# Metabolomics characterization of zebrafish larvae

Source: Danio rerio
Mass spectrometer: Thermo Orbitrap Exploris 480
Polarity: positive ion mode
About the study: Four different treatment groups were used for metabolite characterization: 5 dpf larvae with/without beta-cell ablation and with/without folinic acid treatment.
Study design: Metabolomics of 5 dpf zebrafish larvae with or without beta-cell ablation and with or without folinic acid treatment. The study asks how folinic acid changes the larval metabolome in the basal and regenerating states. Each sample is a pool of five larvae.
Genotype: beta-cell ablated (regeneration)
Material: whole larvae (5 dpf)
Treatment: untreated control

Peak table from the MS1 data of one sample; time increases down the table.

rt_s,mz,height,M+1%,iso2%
213,590.322,3.4e5,32,14
213,244.081,2.9e5,-,-
213,183.149,1.6e5,-,-
213,267.157,1.2e5,-,-
213,252.109,1.1e5,-,-
213,449.802,2.2e5,70,-
213,391.284,7.8e4,-,-
215,675.676,3.3e5,50,-
215,572.371,2.2e5,-,-
215,383.400,9.4e4,-,-
215,385.318,9.3e4,-,-
215,343.296,9.0e4,-,-
215,190.097,6.5e5,-,-
215,184.073,2.2e5,-,-
215,194.057,1.7e5,-,-
215,568.398,1.1e5,-,-
215,112.051,9.9e4,-,-
215,362.241,9.4e4,-,-
215,850.595,9.2e4,62,-
217,79.021,6.5e5,-,-
217,101.071,2.9e5,-,-
217,145.097,9.3e4,-,-
217,121.076,8.2e4,-,-
217,545.343,2.4e5,-,-
217,188.103,2.3e5,-,-
217,212.092,1.9e5,-,-
217,167.089,1.8e5,-,-
217,434.807,1.5e5,43,-
217,364.100,1.5e5,-,-
217,224.103,1.3e5,-,-
217,222.112,1.3e5,-,-
217,340.348,1.1e5,-,-
217,464.314,1.0e5,-,-
217,222.062,8.7e4,-,-
218,590.382,1.2e5,-,-
218,399.786,9.1e4,81,-
219,528.308,1.7e5,-,-
219,798.565,1.4e5,-,-
219,222.084,1.3e5,-,-
219,544.339,6.9e5,-,-
219,548.372,6.7e5,35,-
219,527.296,4.7e5,-,-
219,546.355,3.2e5,36,-
219,824.579,1.5e5,49,-
219,222.112,1.4e5,-,-
219,522.407,1.4e5,-,-
219,537.375,1.1e5,-,-
219,425.801,9.2e4,-,-
219,94.729,8.4e4,-,-
220,784.491,1.9e5,64,-
220,421.799,1.4e5,44,-
220,852.598,1.1e5,-,-
221,79.021,7.2e5,-,-
221,452.314,1.6e5,-,-
222,536.371,4.0e5,-,-
222,466.330,3.2e5,26,-
222,408.791,1.4e5,-,-
222,534.356,1.0e5,-,-
222,235.118,9.1e4,-,-
222,94.729,8.5e4,-,-
222,460.280,8.2e4,-,-
223,756.518,1.1e5,58,-
224,799.568,1.1e5,-,-
226,538.387,7.8e5,27,5
226,496.278,1.7e5,-,-
226,496.415,1.1e5,-,-
226,741.527,8.8e4,-,-
226,94.840,8.6e4,-,-
226,478.331,8.3e4,-,-
226,518.323,7.7e5,24,-
226,494.359,1.7e5,-,-
226,574.317,1.3e5,-,-
226,548.334,8.4e4,-,-
227,94.729,2.1e5,-,-
228,553.406,2.8e5,-,-
228,508.376,2.0e5,33,-
228,716.062,1.6e5,-,-
228,740.522,1.5e5,-,-
228,506.324,1.4e5,-,-
229,94.840,1.1e5,-,-
230,873.075,1.2e5,-,-
230,875.072,9.5e4,78,-
230,710.071,9.0e4,-,-
230,872.077,9.3e4,-,-
231,179.040,2.0e5,-,-
231,484.436,1.6e5,29,-
231,285.047,1.1e5,-,-
232,338.050,2.0e5,-,-
232,177.043,1.9e5,-,-
232,340.047,1.9e5,-,-
232,721.055,1.3e5,-,-
232,874.074,1.1e5,-,-
232,283.050,8.3e4,-,-
232,719.058,4.9e5,-,-
232,707.076,2.6e5,-,-
232,500.277,2.1e5,23,-
232,508.457,1.7e5,-,-
232,336.053,1.1e5,-,-
232,552.060,1.1e5,-,-
232,708.497,1.1e5,30,-
